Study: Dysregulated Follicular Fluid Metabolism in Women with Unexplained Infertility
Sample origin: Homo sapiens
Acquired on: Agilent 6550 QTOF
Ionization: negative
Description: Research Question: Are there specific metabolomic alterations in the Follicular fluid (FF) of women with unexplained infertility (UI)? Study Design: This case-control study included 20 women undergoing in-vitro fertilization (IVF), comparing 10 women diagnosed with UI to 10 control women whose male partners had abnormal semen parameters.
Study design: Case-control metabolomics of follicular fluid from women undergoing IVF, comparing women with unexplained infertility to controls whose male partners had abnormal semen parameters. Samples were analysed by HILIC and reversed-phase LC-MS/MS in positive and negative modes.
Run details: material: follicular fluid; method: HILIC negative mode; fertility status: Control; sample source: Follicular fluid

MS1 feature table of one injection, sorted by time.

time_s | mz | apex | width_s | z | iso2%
364 | 889.0369 | 1.2e3 | 37 | - | -
364 | 823.0311 | 1.2e3 | 21 | 1 | 91
364 | 893.0367 | 1.2e3 | 37 | 1 | 94
364 | 971.0429 | 1.1e3 | 24 | - | -
364 | 915.0312 | 1.1e3 | 30 | - | -
364 | 972.0440 | 1.1e3 | 31 | - | -
364 | 833.0325 | 1.1e3 | 23 | - | -
364 | 997.0388 | 1.1e3 | 32 | - | -
364 | 857.0391 | 1.1e3 | 34 | - | -
364 | 843.0300 | 1.1e3 | 44 | 1 | -
364 | 958.0476 | 1.1e3 | 21 | - | -
364 | 731.0182 | 1.1e3 | 37 | - | -
364 | 892.0379 | 1.1e3 | 35 | - | -
364 | 130.9897 | 1.1e3 | 22 | - | -
364 | 929.0476 | 1.1e3 | 18 | - | -
364 | 793.0211 | 1.1e3 | 22 | - | -
364 | 901.0400 | 1.0e3 | 18 | - | -
364 | 898.0407 | 1.0e3 | 23 | - | -
364 | 979.0419 | 1.0e3 | 37 | - | -
364 | 887.0372 | 1.0e3 | 49 | - | -
364 | 978.0414 | 1.0e3 | 30 | - | -
364 | 817.0314 | 9.9e2 | 36 | 1 | -
364 | 797.0235 | 9.8e2 | 29 | - | -
364 | 784.0211 | 9.8e2 | 22 | - | -
364 | 906.0418 | 9.4e2 | 23 | - | -
364 | 944.0435 | 9.4e2 | 28 | - | -
364 | 773.0290 | 9.2e2 | 38 | - | -
364 | 709.0278 | 9.2e2 | 24 | - | -
364 | 728.0287 | 9.1e2 | 38 | - | -
364 | 880.0362 | 9.1e2 | 31 | - | -
364 | 661.0242 | 9.0e2 | 29 | - | -
364 | 681.0171 | 9.0e2 | 41 | - | -
364 | 802.0328 | 8.8e2 | 29 | - | -
364 | 750.0196 | 8.5e2 | 31 | - | -
364 | 715.0284 | 8.4e2 | 13 | - | -
364 | 150.9974 | 8.3e2 | 32 | - | -
364 | 655.0281 | 8.3e2 | 22 | - | -
364 | 675.0293 | 8.2e2 | 18 | - | -
364 | 740.0279 | 8.2e2 | 23 | - | -
364 | 665.0171 | 8.1e2 | 34 | - | -
364 | 631.0148 | 7.7e2 | 20 | - | -
364 | 772.0210 | 7.7e2 | 21 | - | -
364 | 689.0267 | 7.4e2 | 34 | - | -
364 | 641.0205 | 7.2e2 | 21 | - | -
364 | 748.0266 | 6.8e2 | 20 | - | -
367 | 941.0430 | 1.3e3 | 27 | - | -
367 | 849.0321 | 1.3e3 | 33 | - | -
367 | 942.0414 | 1.3e3 | 27 | - | -
367 | 995.0434 | 1.3e3 | 21 | - | -
367 | 873.0293 | 1.2e3 | 42 | 1 | -
367 | 881.0306 | 1.2e3 | 34 | 1 | -
367 | 923.0377 | 1.2e3 | 28 | 1 | 98
367 | 951.0377 | 1.2e3 | 28 | 1 | -
367 | 891.0333 | 1.2e3 | 42 | - | -
367 | 989.0383 | 1.2e3 | 41 | 1 | 88
367 | 903.0320 | 1.2e3 | 20 | 1 | -
367 | 859.0253 | 1.2e3 | 57 | 1 | 103
367 | 819.0355 | 1.1e3 | 26 | - | -
367 | 922.0410 | 1.1e3 | 23 | - | -
367 | 699.0182 | 1.1e3 | 37 | - | -
367 | 863.0305 | 1.1e3 | 29 | 1 | 103
367 | 851.0384 | 1.1e3 | 29 | 1 | 105
367 | 835.0310 | 1.1e3 | 38 | - | -
367 | 957.0449 | 1.1e3 | 30 | - | -
367 | 755.0318 | 1.1e3 | 27 | - | -
367 | 949.0382 | 1.0e3 | 58 | 1 | -
367 | 775.0304 | 1.0e3 | 40 | - | -
367 | 959.0309 | 1.0e3 | 32 | - | -
367 | 914.0419 | 1.0e3 | 27 | - | -
367 | 940.0383 | 9.9e2 | 31 | - | -
367 | 727.0168 | 9.9e2 | 24 | - | -
367 | 765.0313 | 9.9e2 | 28 | - | -
367 | 645.0255 | 9.7e2 | 30 | - | -
367 | 836.0473 | 9.6e2 | 15 | - | -
367 | 793.0336 | 9.4e2 | 27 | - | -
367 | 884.0364 | 9.4e2 | 24 | - | -
367 | 611.1359 | 9.4e2 | 28 | - | -
367 | 779.0272 | 9.3e2 | 27 | - | -
367 | 776.0322 | 9.1e2 | 12 | - | -
367 | 753.0275 | 9.1e2 | 51 | - | -
367 | 764.0242 | 9.0e2 | 41 | - | -
367 | 816.0402 | 8.9e2 | 34 | - | -
367 | 780.0284 | 8.9e2 | 24 | - | -
367 | 759.0259 | 8.9e2 | 48 | - | -
367 | 687.0248 | 8.9e2 | 42 | - | -
367 | 791.0201 | 8.8e2 | 33 | - | -
367 | 777.0209 | 8.6e2 | 42 | - | -
367 | 726.0256 | 8.5e2 | 28 | - | -
367 | 761.0255 | 8.5e2 | 31 | - | -
367 | 723.0227 | 8.5e2 | 27 | - | -
367 | 665.0272 | 8.4e2 | 31 | - | -
367 | 701.0267 | 8.3e2 | 18 | - | -
367 | 737.0283 | 8.3e2 | 35 | - | -
367 | 717.0282 | 8.2e2 | 44 | - | -
367 | 708.0231 | 8.1e2 | 17 | - | -
367 | 830.0263 | 7.9e2 | 17 | - | -
367 | 886.0392 | 7.9e2 | 26 | - | -
367 | 794.0372 | 7.9e2 | 21 | - | -
367 | 647.0167 | 7.8e2 | 32 | - | -
367 | 988.0442 | 7.8e2 | 27 | - | -
367 | 711.0215 | 7.6e2 | 27 | - | -
367 | 637.0185 | 7.6e2 | 51 | - | -
367 | 679.0265 | 7.5e2 | 27 | - | -
367 | 667.0241 | 7.0e2 | 38 | - | -
367 | 677.0251 | 7.0e2 | 34 | - | -
367 | 712.0285 | 6.8e2 | 20 | - | -
367 | 656.0236 | 6.7e2 | 22 | - | -
367 | 668.0201 | 6.7e2 | 35 | - | -
372 | 354.0550 | 1.3e3 | 33 | - | -
372 | 877.0324 | 1.3e3 | 30 | 1 | -
372 | 887.0221 | 1.3e3 | 46 | - | -
372 | 973.0437 | 1.3e3 | 33 | 1 | -
372 | 291.0935 | 1.3e3 | 24 | - | -
372 | 927.0355 | 1.2e3 | 30 | 1 | 87
372 | 967.0454 | 1.2e3 | 19 | - | -
372 | 937.0393 | 1.2e3 | 39 | 1 | -
372 | 931.0350 | 1.1e3 | 37 | - | -
372 | 847.0335 | 1.1e3 | 29 | 1 | -
372 | 907.0322 | 1.1e3 | 39 | 1 | 104
372 | 933.0359 | 1.1e3 | 33 | 1 | 108
372 | 945.0327 | 1.1e3 | 39 | 1 | 100
372 | 999.0477 | 1.1e3 | 41 | - | -
372 | 834.0391 | 1.1e3 | 34 | - | -
372 | 919.0435 | 1.1e3 | 26 | - | -
372 | 902.0399 | 1.1e3 | 27 | - | -
372 | 846.0383 | 1.1e3 | 34 | - | -
372 | 757.0194 | 1.1e3 | 38 | - | -
372 | 868.0340 | 1.1e3 | 25 | - | -
372 | 867.0328 | 1.1e3 | 37 | - | -
372 | 869.0307 | 1.1e3 | 45 | 1 | 107
372 | 835.0214 | 1.0e3 | 29 | - | -
372 | 806.0286 | 1.0e3 | 36 | - | -
372 | 807.0281 | 1.0e3 | 40 | 1 | 98
372 | 820.0281 | 9.9e2 | 22 | - | -
372 | 789.0322 | 9.9e2 | 22 | - | -
372 | 994.0512 | 9.5e2 | 17 | - | -
372 | 962.0272 | 9.0e2 | 33 | - | -
372 | 749.0317 | 8.9e2 | 38 | - | -
372 | 792.0277 | 8.8e2 | 18 | - | -
372 | 908.0309 | 8.7e2 | 42 | - | -
372 | 852.0200 | 8.4e2 | 31 | - | -
372 | 840.0326 | 8.1e2 | 29 | - | -
372 | 850.0247 | 8.0e2 | 47 | - | -
372 | 716.0280 | 7.7e2 | 28 | - | -
372 | 746.0309 | 7.1e2 | 15 | - | -
372 | 663.0171 | 6.9e2 | 29 | - | -
372 | 646.0219 | 6.7e2 | 29 | - | -
375 | 262.9899 | 1.6e3 | 30 | - | -
375 | 154.9937 | 1.3e3 | 28 | - | -
375 | 855.0333 | 1.2e3 | 26 | 1 | -
375 | 969.0350 | 1.1e3 | 30 | 1 | -
375 | 813.0312 | 1.1e3 | 40 | 1 | 97
375 | 876.0353 | 1.1e3 | 31 | - | -
375 | 841.0379 | 1.1e3 | 39 | 1 | -
375 | 721.0238 | 1.0e3 | 24 | - | -
375 | 858.0358 | 9.8e2 | 31 | - | -
375 | 837.0251 | 9.6e2 | 20 | - | -
375 | 832.0301 | 9.5e2 | 28 | - | -
375 | 113.0197 | 9.4e2 | 17 | - | -
375 | 811.0319 | 9.3e2 | 37 | - | -
375 | 798.0321 | 9.3e2 | 23 | - | -
375 | 900.0457 | 9.3e2 | 21 | - | -
375 | 768.0277 | 9.2e2 | 34 | - | -
375 | 829.0352 | 9.1e2 | 27 | - | -
375 | 719.0224 | 9.1e2 | 44 | - | -
375 | 165.0160 | 9.1e2 | 76 | - | -
375 | 918.0348 | 8.7e2 | 20 | - | -
375 | 760.0296 | 8.6e2 | 28 | - | -
375 | 758.0225 | 8.4e2 | 37 | - | -
375 | 264.9885 | 8.2e2 | 24 | - | -
375 | 683.0203 | 8.2e2 | 20 | - | -
375 | 796.0317 | 8.1e2 | 24 | - | -
375 | 293.9180 | 7.9e2 | 16 | - | -
378 | 129.0162 | 1.5e3 | 44 | - | -
378 | 287.0710 | 1.3e3 | 38 | - | -
378 | 823.0212 | 1.1e3 | 15 | 1 | -
378 | 729.0211 | 1.1e3 | 34 | - | -
378 | 821.0318 | 1.0e3 | 34 | - | -
378 | 801.0280 | 9.7e2 | 38 | - | -
378 | 771.0212 | 9.6e2 | 32 | - | -
378 | 911.0376 | 9.4e2 | 34 | - | -
378 | 715.0208 | 8.5e2 | 20 | - | -
381 | 106.9783 | 1.5e3 | 13 | - | -
381 | 263.1012 | 1.5e3 | 16 | - | -
381 | 373.8962 | 1.1e3 | 57 | - | -
381 | 121.0264 | 8.9e2 | 57 | - | -
384 | 398.1129 | 1.3e3 | 19 | - | -
384 | 431.1665 | 1.0e3 | 52 | - | -
384 | 334.1379 | 1.0e3 | 24 | - | -
384 | 335.9235 | 9.0e2 | 57 | - | -
384 | 319.0017 | 8.5e2 | 19 | - | -
384 | 227.0161 | 6.9e2 | 29 | - | -
387 | 289.0629 | 1.6e3 | 14 | - | -
387 | 390.1208 | 1.3e3 | 52 | - | -
387 | 371.8993 | 1.1e3 | 52 | - | -
387 | 405.1728 | 7.5e2 | 48 | - | -
387 | 939.0207 | 5.2e2 | 16 | - | -
387 | 771.0126 | 4.3e2 | 22 | - | -
391 | 135.8914 | 1.3e3 | 57 | - | -
391 | 359.0620 | 1.1e3 | 36 | - | -
391 | 465.1153 | 1.1e3 | 57 | - | -
391 | 311.0016 | 1.1e3 | 57 | - | -
391 | 203.0512 | 9.1e2 | 58 | - | -
391 | 487.0554 | 7.2e2 | 52 | - | -
391 | 420.2216 | 6.6e2 | 16 | - | -
394 | 233.9991 | 1.4e3 | 52 | - | -
394 | 439.1012 | 9.3e2 | 65 | - | -
394 | 349.1852 | 8.3e2 | 20 | - | -
394 | 433.0617 | 6.9e2 | 42 | - | -
394 | 146.0422 | 6.7e2 | 36 | - | -
394 | 236.9842 | 6.5e2 | 23 | - | -
394 | 617.0517 | 6.4e2 | 32 | - | -
394 | 833.0237 | 5.7e2 | 12 | - | -
394 | 519.2509 | 5.0e2 | 16 | - | -
394 | 137.8877 | 4.8e2 | 12 | - | -
394 | 823.0346 | 4.6e2 | 32 | - | -
394 | 975.0309 | 4.5e2 | 30 | - | -
397 | 545.2444 | 1.6e3 | 12 | - | -
397 | 530.1972 | 1.4e3 | 22 | - | -
397 | 115.0004 | 1.1e3 | 117 | - | -
397 | 476.2049 | 1.1e3 | 30 | - | -
397 | 350.0534 | 1.0e3 | 50 | - | -
397 | 441.1026 | 1.0e3 | 28 | - | -
397 | 402.1309 | 9.0e2 | 34 | - | -
397 | 573.2413 | 9.0e2 | 24 | - | -
397 | 488.2226 | 8.7e2 | 29 | - | -
397 | 249.9703 | 8.1e2 | 42 | - | -
397 | 147.0260 | 8.1e2 | 61 | - | -
397 | 443.0913 | 6.9e2 | 44 | - | -
397 | 558.1925 | 6.8e2 | 48 | - | -
397 | 559.2572 | 6.8e2 | 22 | - | -
397 | 487.0476 | 6.2e2 | 42 | - | -
397 | 981.0292 | 5.7e2 | 32 | - | -
397 | 795.0156 | 5.0e2 | 35 | - | -
397 | 687.3199 | 4.9e2 | 12 | - | -
397 | 943.0245 | 4.7e2 | 38 | - | -
401 | 291.0962 | 1.6e3 | 48 | - | -
401 | 487.1563 | 1.5e3 | 48 | - | -
401 | 441.0961 | 1.3e3 | 60 | - | -
401 | 474.2058 | 1.3e3 | 27 | - | -
401 | 167.8327 | 1.1e3 | 48 | - | -
401 | 187.9375 | 1.0e3 | 58 | - | -
401 | 387.0882 | 1.0e3 | 26 | - | -
401 | 601.5172 | 9.4e2 | 44 | - | -
401 | 616.2818 | 9.1e2 | 32 | - | -
401 | 473.1736 | 8.8e2 | 35 | - | -
401 | 206.0342 | 6.7e2 | 19 | - | -
401 | 661.3180 | 6.3e2 | 42 | - | -
401 | 617.2862 | 6.1e2 | 28 | - | -
401 | 901.0313 | 4.6e2 | 29 | - | -
404 | 152.0315 | 1.3e3 | 48 | - | -
404 | 573.4881 | 1.1e3 | 52 | - | -
404 | 465.0614 | 9.2e2 | 49 | - | -
404 | 397.2239 | 9.2e2 | 54 | - | -
404 | 421.0904 | 9.0e2 | 26 | - | -
404 | 198.8030 | 8.6e2 | 45 | - | -
404 | 161.0410 | 8.3e2 | 52 | - | -
404 | 362.1293 | 8.2e2 | 29 | - | -
404 | 157.8591 | 6.9e2 | 52 | - | -
404 | 352.0502 | 6.1e2 | 19 | - | -
404 | 194.9014 | 6.0e2 | 42 | - | -
404 | 255.0151 | 5.9e2 | 45 | - | -
404 | 999.0286 | 5.8e2 | 39 | - | -
404 | 219.0454 | 4.9e2 | 34 | - | -
404 | 945.0289 | 4.8e2 | 22 | - | -
404 | 937.0271 | 4.7e2 | 32 | - | -
404 | 935.0252 | 4.3e2 | 24 | - | -
407 | 297.0222 | 1.4e3 | 57 | - | -
407 | 171.0152 | 1.3e3 | 103 | - | -
407 | 102.0528 | 1.2e3 | 52 | - | -
407 | 134.0432 | 1.0e3 | 45 | - | -
407 | 577.3478 | 1.0e3 | 32 | - | -
407 | 275.0464 | 9.4e2 | 36 | - | -
407 | 447.2674 | 9.1e2 | 42 | - | -
407 | 499.2383 | 9.0e2 | 32 | - | -
407 | 198.9502 | 8.7e2 | 28 | - | -
407 | 163.0202 | 7.7e2 | 36 | - | -
407 | 634.0614 | 7.5e2 | 38 | - | -
407 | 356.9894 | 7.0e2 | 22 | - | -
407 | 344.0324 | 5.7e2 | 25 | - | -
407 | 350.1159 | 5.4e2 | 23 | - | -
407 | 412.1085 | 4.8e2 | 32 | - | -
407 | 737.0093 | 4.3e2 | 21 | - | -
410 | 413.1046 | 1.6e3 | 45 | 1 | -
410 | 174.0373 | 1.6e3 | 69 | - | -
410 | 186.0729 | 1.5e3 | 45 | - | -
410 | 202.1042 | 1.2e3 | 15 | - | -
410 | 389.1104 | 1.2e3 | 42 | - | -
410 | 265.0881 | 1.1e3 | 65 | - | -
410 | 801.1240 | 1.0e3 | 45 | - | -
410 | 319.0811 | 1.0e3 | 25 | - | -
410 | 184.8720 | 1.0e3 | 48 | - | -
410 | 600.5225 | 9.5e2 | 48 | - | -
410 | 395.0943 | 9.1e2 | 48 | - | -
410 | 333.1007 | 8.2e2 | 52 | - | -
410 | 469.2097 | 8.1e2 | 32 | - | -
410 | 497.2437 | 8.0e2 | 42 | - | -
410 | 549.3183 | 7.9e2 | 45 | - | -
410 | 726.0888 | 7.7e2 | 42 | - | -
410 | 173.0418 | 7.2e2 | 26 | - | -
410 | 312.1668 | 6.6e2 | 28 | - | -
410 | 433.1651 | 6.4e2 | 52 | - | -
410 | 187.0677 | 6.3e2 | 32 | - | -
410 | 617.2906 | 6.3e2 | 28 | - | -
410 | 421.1478 | 5.7e2 | 42 | - | -
410 | 211.0215 | 5.1e2 | 26 | - | -
410 | 183.0260 | 4.6e2 | 32 | - | -
410 | 791.0256 | 4.3e2 | 32 | - | -
414 | 309.1680 | 1.5e3 | 52 | - | -
414 | 342.0198 | 1.3e3 | 45 | - | -
414 | 238.0462 | 1.3e3 | 42 | - | -
414 | 177.0317 | 1.2e3 | 13 | - | -
414 | 430.1340 | 9.2e2 | 42 | - | -
414 | 143.0312 | 8.6e2 | 74 | - | -
414 | 118.0266 | 7.6e2 | 54 | - | -
414 | 361.0933 | 6.9e2 | 38 | - | -
414 | 649.0464 | 6.1e2 | 28 | - | -
414 | 919.0266 | 5.6e2 | 19 | - | -
414 | 853.0177 | 5.2e2 | 20 | - | -
417 | 172.8382 | 9.6e2 | 48 | - | -
417 | 516.5590 | 9.2e2 | 45 | - | -
417 | 414.1389 | 7.1e2 | 48 | - | -
417 | 144.0416 | 6.3e2 | 22 | - | -
417 | 469.2139 | 5.8e2 | 28 | - | -
417 | 180.0261 | 5.0e2 | 25 | - | -
417 | 330.9118 | 4.7e2 | 26 | - | -
419 | 193.8113 | 1.4e3 | 65 | - | -
419 | 616.0525 | 1.4e3 | 56 | - | -
419 | 297.1468 | 9.0e2 | 45 | - | -
419 | 331.0651 | 8.3e2 | 38 | - | -
419 | 210.9706 | 6.9e2 | 34 | - | -
419 | 154.9437 | 6.9e2 | 25 | - | -
419 | 162.9994 | 6.7e2 | 45 | - | -
419 | 947.0208 | 6.4e2 | 28 | - | -
419 | 801.0163 | 5.6e2 | 28 | - | -
419 | 236.0978 | 5.5e2 | 22 | - | -
419 | 973.0208 | 5.5e2 | 19 | - | -
419 | 939.0303 | 5.4e2 | 16 | - | -
419 | 419.1184 | 5.2e2 | 25 | - | -
419 | 965.0128 | 4.9e2 | 32 | - | -
419 | 861.0284 | 4.4e2 | 19 | - | -
423 | 109.0263 | 1.4e3 | 48 | - | -
423 | 215.0245 | 1.4e3 | 16 | - | -
423 | 158.8430 | 1.1e3 | 52 | - | -
423 | 304.0565 | 1.1e3 | 48 | - | -
423 | 298.0279 | 1.1e3 | 45 | - | -
423 | 387.0945 | 1.1e3 | 15 | - | -
423 | 362.1326 | 1.0e3 | 38 | - | -
423 | 353.1934 | 9.0e2 | 45 | - | -
423 | 465.0573 | 8.5e2 | 32 | - | -
423 | 270.0351 | 7.9e2 | 32 | - | -
423 | 391.0942 | 7.8e2 | 22 | - | -
423 | 326.1173 | 7.1e2 | 15 | - | -
423 | 473.0642 | 6.1e2 | 44 | - | -
423 | 371.0966 | 5.8e2 | 34 | - | -
423 | 450.0594 | 5.7e2 | 36 | - | -
423 | 755.0217 | 4.9e2 | 22 | - | -
423 | 877.0285 | 4.7e2 | 16 | - | -
423 | 761.0255 | 4.7e2 | 15 | - | -
425 | 288.0618 | 1.6e3 | 45 | - | -
425 | 253.0155 | 1.4e3 | 22 | - | -
425 | 137.0298 | 1.4e3 | 42 | - | -
425 | 649.0635 | 1.0e3 | 40 | - | -
425 | 827.1132 | 9.5e2 | 49 | - | -
425 | 296.0748 | 8.9e2 | 45 | - | -
425 | 232.0584 | 8.4e2 | 48 | - | -
425 | 451.0683 | 7.8e2 | 25 | - | -
425 | 164.0672 | 7.8e2 | 22 | - | -
425 | 495.0602 | 7.2e2 | 32 | - | -
425 | 841.1287 | 7.1e2 | 42 | - | -
425 | 220.8409 | 7.1e2 | 45 | - | -
425 | 250.0700 | 6.9e2 | 45 | - | -
425 | 316.0547 | 6.8e2 | 32 | - | -
425 | 212.9667 | 6.2e2 | 38 | - | -
425 | 294.1749 | 5.6e2 | 22 | - | -
425 | 845.0202 | 5.3e2 | 15 | - | -
425 | 488.1608 | 5.0e2 | 32 | - | -
425 | 855.0265 | 4.6e2 | 22 | - | -
425 | 955.0244 | 4.2e2 | 32 | - | -
426 | 359.0980 | 1.7e3 | 22 | - | -
426 | 517.5557 | 1.2e3 | 49 | - | -
426 | 374.0798 | 1.2e3 | 52 | - | -
426 | 266.1456 | 1.1e3 | 45 | - | -
426 | 417.1211 | 1.0e3 | 45 | - | -
426 | 400.1241 | 1.0e3 | 36 | - | -
426 | 436.0641 | 9.1e2 | 36 | - | -
426 | 171.8272 | 8.5e2 | 48 | - | -
426 | 349.0824 | 8.2e2 | 19 | - | -
426 | 635.0479 | 8.2e2 | 45 | - | -
426 | 217.8451 | 7.7e2 | 44 | - | -
426 | 401.0717 | 7.0e2 | 22 | - | -
426 | 617.0564 | 6.9e2 | 14 | - | -
426 | 337.1992 | 6.8e2 | 32 | - | -
426 | 423.0835 | 6.4e2 | 48 | - | -
426 | 318.0885 | 6.2e2 | 44 | - | -
426 | 499.2336 | 6.2e2 | 16 | - | -
426 | 471.1616 | 5.8e2 | 48 | - | -
426 | 515.0522 | 5.7e2 | 19 | - | -
426 | 719.0134 | 5.7e2 | 15 | - | -
426 | 290.0579 | 5.3e2 | 19 | - | -
